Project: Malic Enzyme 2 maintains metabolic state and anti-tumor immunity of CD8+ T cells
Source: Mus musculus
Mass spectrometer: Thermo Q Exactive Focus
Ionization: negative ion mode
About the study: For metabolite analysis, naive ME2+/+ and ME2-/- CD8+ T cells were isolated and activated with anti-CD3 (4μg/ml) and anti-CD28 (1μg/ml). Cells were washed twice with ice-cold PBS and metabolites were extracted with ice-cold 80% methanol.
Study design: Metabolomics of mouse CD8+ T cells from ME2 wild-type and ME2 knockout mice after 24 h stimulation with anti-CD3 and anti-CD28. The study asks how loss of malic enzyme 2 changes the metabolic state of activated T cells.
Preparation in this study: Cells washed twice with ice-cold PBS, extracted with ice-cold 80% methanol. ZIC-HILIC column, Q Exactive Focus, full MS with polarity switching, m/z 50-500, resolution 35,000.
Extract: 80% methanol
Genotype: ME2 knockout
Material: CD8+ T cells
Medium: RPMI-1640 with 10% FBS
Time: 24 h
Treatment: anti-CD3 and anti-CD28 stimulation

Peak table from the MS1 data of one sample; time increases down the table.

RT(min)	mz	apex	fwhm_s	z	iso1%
7.74	428.986	3.6e5	80	-	-
7.74	837.258	2.4e5	33	-	-
7.74	332.960	2.0e5	156	-	-
7.74	799.344	2.0e5	21	-	-
7.74	622.666	2.0e5	58	3	110
7.74	430.318	1.4e5	9	-	-
7.76	106.041	9.9e5	7	-	-
7.76	515.994	8.6e5	183	-	-
7.76	357.982	7.2e5	206	-	-
7.76	587.331	3.6e5	48	-	-
7.76	434.492	3.4e5	187	-	-
7.76	876.007	2.4e5	15	-	-
7.76	491.970	2.2e5	56	-	-
7.76	391.654	1.5e5	47	-	-
7.77	463.989	7.4e5	196	-	-
7.77	487.495	3.7e5	96	-	-
7.77	747.006	1.9e5	13	-	-
7.77	158.911	1.4e5	12	-	-
7.77	804.670	1.4e5	10	-	-
7.77	412.983	1.3e5	16	-	-
7.79	197.974	2.2e6	213	-	-
7.79	490.491	7.6e5	190	-	-
7.79	327.486	6.6e5	211	-	-
7.79	358.981	5.3e5	195	-	-
7.79	381.488	4.8e5	174	-	-
7.79	883.536	3.8e5	6	1	59
7.79	466.467	2.1e5	69	-	-
7.79	837.675	1.9e5	6	-	-
7.79	693.671	1.8e5	31	-	-
7.79	840.324	1.4e5	20	-	-
7.79	478.661	1.4e5	7	-	-
7.81	303.980	9.8e5	221	-	-
7.81	480.658	3.8e5	19	-	-
7.81	885.552	3.2e5	6	1	59
7.81	429.652	2.2e5	163	-	-
7.81	639.667	2.0e5	6	-	-
7.81	518.977	1.6e5	9	-	-
7.82	857.520	3.6e5	5	1	51
7.82	492.968	2.3e5	111	-	-
7.82	464.470	2.2e5	38	-	-
7.82	459.995	1.7e5	156	-	-
7.82	849.262	1.6e5	19	-	-
7.82	927.679	1.3e5	15	-	-
7.84	840.247	2.1e5	90	-	-
7.84	608.328	1.8e5	21	-	-
7.84	501.975	1.8e5	16	-	-
7.84	766.340	1.5e5	17	-	-
7.84	192.067	1.4e5	23	-	-
7.84	980.016	1.3e5	10	-	-
7.85	89.970	1.9e6	218	-	-
7.85	74.940	7.7e5	204	-	-
7.85	464.315	3.6e5	6	1	30
7.85	569.996	2.2e5	82	-	-
7.85	406.991	1.9e5	80	-	-
7.85	770.256	1.4e5	5	-	-
7.87	299.986	5.7e5	213	-	-
7.87	410.985	4.9e5	176	-	-
7.87	696.985	1.8e5	20	-	-
7.87	784.673	1.5e5	36	-	-
7.87	461.659	1.4e5	9	-	-
7.87	518.311	1.4e5	16	-	-
7.88	584.350	3.8e5	4	-	-
7.88	578.303	3.4e5	7	-	-
7.88	500.280	2.4e5	5	-	-
7.88	819.008	2.0e5	14	-	-
7.88	836.260	1.6e5	12	-	-
7.88	333.958	1.4e5	38	-	-
7.88	893.251	1.4e5	7	2	77
7.88	572.991	1.3e5	14	-	-
7.90	582.379	1.9e6	5	1	27
7.90	506.326	1.5e6	5	1	25
7.90	436.284	5.9e5	5	-	-
7.90	199.971	5.0e5	204	-	-
7.90	568.363	4.5e5	5	-	-
7.90	582.335	3.6e5	4	-	-
7.90	137.987	3.2e5	20	-	-
7.90	580.319	2.6e5	4	-	-
7.90	202.929	1.9e5	105	-	-
7.90	528.311	1.8e5	6	-	-
7.90	696.336	1.7e5	16	-	-
7.90	598.975	1.7e5	40	-	-
7.90	467.465	1.5e5	82	-	-
7.90	599.974	1.5e5	30	-	-
7.90	333.478	1.3e5	38	-	-
7.91	580.363	5.7e5	5	1	42
7.91	544.319	3.9e5	5	-	-
7.91	494.326	2.2e5	4	-	-
7.91	330.963	1.9e5	168	-	-
7.93	542.340	3.1e5	4	-	-
7.93	588.262	2.8e5	4	-	-
7.93	590.259	2.2e5	4	-	-
7.93	519.322	1.6e5	14	-	-
7.93	279.081	1.6e5	10	-	-
7.93	504.311	1.4e5	4	-	-
7.94	540.332	7.0e5	5	-	-
7.94	466.331	6.5e5	5	-	-
7.94	478.295	6.1e5	5	-	-
7.94	528.288	4.5e5	5	-	-
7.94	518.321	2.1e5	4	-	-
7.94	490.971	1.8e5	114	-	-
7.96	452.279	1.5e6	6	1	23
7.96	516.324	6.7e5	5	-	-
7.96	516.288	2.5e5	4	-	-
7.96	890.758	1.5e5	4	-	-
7.97	502.272	4.4e5	4	-	-
7.97	438.300	3.0e5	5	-	-
7.97	360.460	1.6e5	118	-	-
7.99	359.461	2.3e5	118	-	-
7.99	285.127	1.4e5	12	-	-
7.99	385.963	1.3e5	61	-	-
8.00	178.051	1.8e5	31	-	-
8.05	448.308	2.8e5	6	-	-
8.08	568.270	1.6e5	5	-	-
8.09	106.041	2.2e6	5	-	-
8.11	200.932	3.5e5	176	-	-
8.11	198.935	2.9e5	282	-	-
8.11	522.285	1.9e5	5	-	-
8.11	457.237	1.5e5	5	-	-
8.13	524.301	3.3e5	5	1	34
8.14	194.956	1.4e5	30	-	-
8.16	619.290	4.6e5	6	1	38
8.16	306.939	1.6e5	185	-	-
8.19	106.041	1.6e6	3	-	-
8.20	599.322	5.1e5	5	1	26
8.20	185.155	1.3e5	65	-	-
8.22	357.464	1.8e5	123	-	-
8.23	695.654	1.4e5	13	-	-
8.28	158.911	1.8e5	42	-	-
8.28	80.975	1.6e5	22	-	-
8.31	128.036	2.0e5	90	-	-
8.32	75.009	7.8e5	91	-	-
8.34	117.020	1.4e5	25	-	-
8.36	148.864	5.4e5	27	-	-
8.36	192.959	3.8e5	31	-	-
8.37	228.205	1.6e5	82	-	-
8.39	108.902	5.7e5	285	-	-
8.39	166.018	1.9e5	12	-	-
8.40	146.867	1.9e6	26	-	-
8.40	144.870	1.8e6	27	-	-
8.40	110.899	3.6e5	290	-	-
8.42	217.003	1.9e6	16	1	9
8.42	96.922	9.3e5	120	-	-
8.42	208.935	2.4e5	10	-	-
8.42	168.914	2.4e5	17	-	-
8.42	213.186	1.4e5	122	-	-
8.42	198.955	1.4e5	8	-	-
8.42	252.037	1.3e5	12	-	-
8.43	157.908	1.9e6	4	1	14
8.43	128.892	1.1e6	16	-	-
8.43	130.889	1.0e6	23	-	-
8.43	157.037	7.2e5	10	-	-
8.43	241.218	5.5e5	61	-	-
8.43	178.943	5.5e5	16	-	-
8.43	262.784	4.7e5	4	-	-
8.43	132.887	3.6e5	19	1	12
8.43	452.097	3.6e5	7	1	20
8.43	204.826	3.6e5	6	-	-
8.43	152.884	2.7e5	6	-	-
8.43	150.887	2.6e5	6	-	-
8.43	202.829	2.5e5	4	-	-
8.43	260.787	2.5e5	5	-	-
8.43	154.899	2.3e5	6	-	-
8.43	180.940	2.2e5	9	-	-
8.43	224.068	1.9e5	6	-	-
8.43	206.823	1.9e5	5	-	-
8.43	170.912	1.9e5	21	-	-
8.43	114.920	1.5e5	77	-	-
8.43	156.896	1.4e5	6	-	-
8.43	128.999	1.4e5	41	-	-
8.43	258.056	1.4e5	6	-	-
8.43	154.881	1.4e5	5	-	-
8.45	183.931	1.7e6	3	-	-
8.45	268.801	9.0e5	4	-	-
8.45	134.895	8.6e5	5	-	-
8.45	121.030	8.3e5	35	-	-
8.45	156.913	7.8e5	44	-	-
8.45	187.010	7.8e5	5	-	-
8.45	270.798	6.2e5	4	-	-
8.45	115.040	6.0e5	25	-	-
8.45	266.804	4.8e5	4	-	-
8.45	164.928	4.4e5	6	-	-
8.45	210.843	4.0e5	4	-	-
8.45	171.889	3.9e5	4	-	-
8.45	112.923	3.7e5	71	-	-
8.45	264.781	3.7e5	3	-	-
8.45	208.846	3.1e5	4	-	-
8.45	136.892	2.6e5	5	-	-
8.45	96.970	2.3e5	7	-	-
8.45	173.886	2.2e5	4	-	-
8.45	126.904	2.2e5	6	-	-
8.45	303.025	2.1e5	6	-	-
8.45	114.921	2.1e5	46	-	-
8.45	272.796	1.9e5	4	-	-
8.45	284.775	1.9e5	4	-	-
8.45	212.840	1.9e5	4	-	-
8.45	326.760	1.8e5	4	-	-
8.45	286.772	1.6e5	4	-	-
8.45	266.778	1.3e5	4	-	-
8.46	141.017	1.3e6	62	1	5
8.46	114.937	1.3e6	16	-	-
